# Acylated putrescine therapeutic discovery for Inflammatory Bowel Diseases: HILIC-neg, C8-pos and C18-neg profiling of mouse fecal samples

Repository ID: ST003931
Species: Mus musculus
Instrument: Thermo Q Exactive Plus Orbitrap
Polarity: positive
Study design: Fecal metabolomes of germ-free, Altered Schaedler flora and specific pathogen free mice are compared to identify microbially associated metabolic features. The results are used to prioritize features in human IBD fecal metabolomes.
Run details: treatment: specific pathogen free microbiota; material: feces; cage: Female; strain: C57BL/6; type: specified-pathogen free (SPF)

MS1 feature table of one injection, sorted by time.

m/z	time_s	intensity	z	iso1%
245.082	38	4.8e5	-	-
382.234	38	4.4e5	-	-
396.213	38	4.2e5	-	-
340.223	38	3.7e5	-	-
342.202	38	3.3e5	-	-
378.176	38	3.1e5	-	-
409.197	38	3.0e5	-	-
291.049	38	1.7e6	1	11
271.140	38	9.1e5	-	-
311.100	38	5.6e5	-	-
253.118	38	5.2e5	-	-
306.060	38	3.1e5	-	-
307.044	39	1.1e6	-	-
281.111	39	8.2e5	-	-
228.084	39	5.9e5	-	-
231.084	39	5.5e5	-	-
270.181	39	5.3e5	-	-
302.121	39	4.1e5	-	-
307.069	39	2.9e5	-	-
295.127	39	9.8e5	-	-
252.084	39	7.4e5	-	-
380.118	39	7.2e5	-	-
246.134	39	5.3e5	-	-
272.113	39	3.2e5	-	-
268.058	39	3.1e5	-	-
319.129	40	7.8e5	1	23
313.139	40	7.0e5	-	-
285.144	40	5.9e5	-	-
229.118	40	5.5e5	-	-
268.117	40	4.6e5	-	-
255.145	40	4.1e5	-	-
241.118	40	3.8e5	-	-
256.118	40	3.3e5	-	-
230.103	40	8.5e5	-	-
269.113	40	7.9e5	-	-
265.079	40	5.5e5	-	-
253.166	40	5.1e5	-	-
270.095	40	3.7e5	-	-
251.101	40	3.6e5	-	-
285.155	40	3.3e5	-	-
331.099	40	3.1e5	-	-
269.161	40	6.3e5	-	-
254.102	41	4.0e5	-	-
555.319	41	3.1e5	-	-
388.255	41	5.7e5	-	-
305.150	41	4.0e5	-	-
233.165	41	3.2e5	-	-
310.176	41	9.2e5	-	-
244.118	41	7.4e5	-	-
307.165	41	6.1e5	-	-
235.144	41	5.5e5	-	-
373.282	41	5.4e5	-	-
231.134	41	4.9e5	-	-
382.245	41	4.7e5	-	-
336.228	41	4.4e5	-	-
381.212	41	4.4e5	-	-
338.171	41	4.4e5	-	-
317.113	41	4.4e5	-	-
271.082	41	3.8e5	-	-
281.092	41	3.4e5	-	-
334.092	41	3.4e5	-	-
348.192	41	3.4e5	-	-
367.186	41	3.4e5	-	-
283.129	41	3.3e5	-	-
340.165	41	3.3e5	-	-
256.191	41	3.2e5	-	-
346.177	41	3.1e5	-	-
346.234	41	3.0e5	-	-
272.161	41	3.0e5	-	-
306.134	41	2.9e5	-	-
303.134	41	1.6e6	1	22
322.213	41	1.4e6	1	18
269.132	41	1.4e6	-	-
278.233	41	1.2e6	-	-
352.223	41	9.1e5	-	-
233.150	41	9.0e5	-	-
260.161	41	8.1e5	-	-
339.155	41	7.8e5	-	-
520.333	41	7.2e5	-	-
320.197	41	7.1e5	-	-
432.281	41	6.8e5	-	-
319.202	41	6.4e5	-	-
228.069	41	6.3e5	-	-
286.176	41	6.3e5	-	-
325.176	41	6.0e5	-	-
352.187	41	5.9e5	-	-
380.218	41	5.7e5	-	-
360.192	41	5.6e5	-	-
329.153	41	5.1e5	-	-
383.181	41	4.8e5	-	-
251.176	41	4.8e5	-	-
357.213	41	4.7e5	-	-
342.155	41	4.7e5	-	-
304.166	41	4.7e5	-	-
345.214	41	4.7e5	-	-
304.186	41	4.4e5	-	-
390.202	41	4.4e5	-	-
296.197	41	4.4e5	-	-
324.145	41	4.4e5	-	-
262.129	41	4.4e5	-	-
332.197	41	4.3e5	-	-
290.171	41	4.3e5	-	-
222.113	41	4.2e5	-	-
264.171	41	4.1e5	-	-
235.181	41	4.1e5	-	-
382.198	41	4.1e5	-	-
608.386	41	4.0e5	-	-
246.145	41	4.0e5	-	-
221.165	41	4.0e5	-	-
389.241	41	3.9e5	-	-
318.182	41	3.8e5	-	-
531.313	41	3.8e5	-	-
261.145	41	3.8e5	-	-
341.208	41	3.7e5	-	-
321.181	41	3.7e5	-	-
344.228	41	3.6e5	-	-
369.165	41	3.6e5	-	-
374.207	41	3.5e5	-	-
294.134	41	3.5e5	-	-
391.186	41	3.3e5	-	-
317.182	41	3.3e5	-	-
282.134	41	3.2e5	-	-
289.155	41	3.2e5	-	-
562.344	41	3.2e5	-	-
439.187	41	3.0e5	-	-
407.229	42	1.7e6	1	20
338.208	42	1.3e6	-	-
302.208	42	1.3e6	-	-
246.207	42	1.1e6	-	-
295.166	42	1.1e6	-	-
274.238	42	1.0e6	-	-
505.280	42	1.0e6	-	-
612.372	42	9.8e5	2	41
362.208	42	9.8e5	-	-
265.155	42	9.5e5	-	-
375.192	42	9.2e5	1	39
263.139	42	9.0e5	-	-
340.187	42	8.4e5	-	-
336.192	42	8.2e5	-	-
232.155	42	8.0e5	-	-
322.176	42	8.0e5	-	-
288.192	42	8.0e5	-	-
335.160	42	7.9e5	-	-
328.223	42	7.8e5	-	-
359.229	42	7.7e5	-	-
311.160	42	7.5e5	-	-
323.160	42	7.5e5	-	-
321.218	42	7.4e5	-	-
258.207	42	7.2e5	-	-
332.218	42	7.2e5	-	-
279.134	42	7.0e5	-	-
366.203	42	6.8e5	-	-
392.218	42	6.8e5	-	-
260.222	42	6.8e5	-	-
365.173	42	6.7e5	-	-
493.282	42	6.7e5	-	-
476.308	42	6.7e5	-	-
430.266	42	6.4e5	-	-
446.261	42	6.2e5	-	-
373.245	42	6.2e5	-	-
237.124	42	6.0e5	-	-
270.134	42	5.9e5	-	-
460.277	42	5.8e5	-	-
316.223	42	5.7e5	-	-
318.202	42	5.5e5	-	-
416.250	42	5.3e5	-	-
223.108	42	5.3e5	-	-
319.166	42	5.1e5	-	-
474.292	42	4.9e5	-	-
564.360	42	4.9e5	-	-
541.339	42	4.7e5	-	-
366.182	42	4.7e5	-	-
344.197	42	4.7e5	-	-
351.155	42	4.7e5	-	-
309.145	42	4.5e5	-	-
300.144	42	4.5e5	-	-
327.172	42	4.4e5	-	-
274.176	42	4.4e5	-	-
453.344	42	4.3e5	-	-
296.160	42	4.3e5	-	-
384.193	42	4.2e5	-	-
430.303	42	4.2e5	-	-
293.186	42	4.0e5	-	-
516.302	42	3.9e5	-	-
409.245	42	3.9e5	-	-
330.203	42	3.8e5	-	-
387.261	42	3.7e5	-	-
308.160	42	3.7e5	-	-
323.197	42	3.7e5	-	-
372.168	42	3.7e5	-	-
423.260	42	3.7e5	-	-
376.186	42	3.6e5	-	-
394.197	42	3.6e5	-	-
339.192	42	3.6e5	-	-
429.272	42	3.5e5	-	-
451.255	42	3.5e5	-	-
375.224	42	3.5e5	-	-
400.220	42	3.4e5	-	-
271.129	42	3.4e5	-	-
400.254	42	3.4e5	-	-
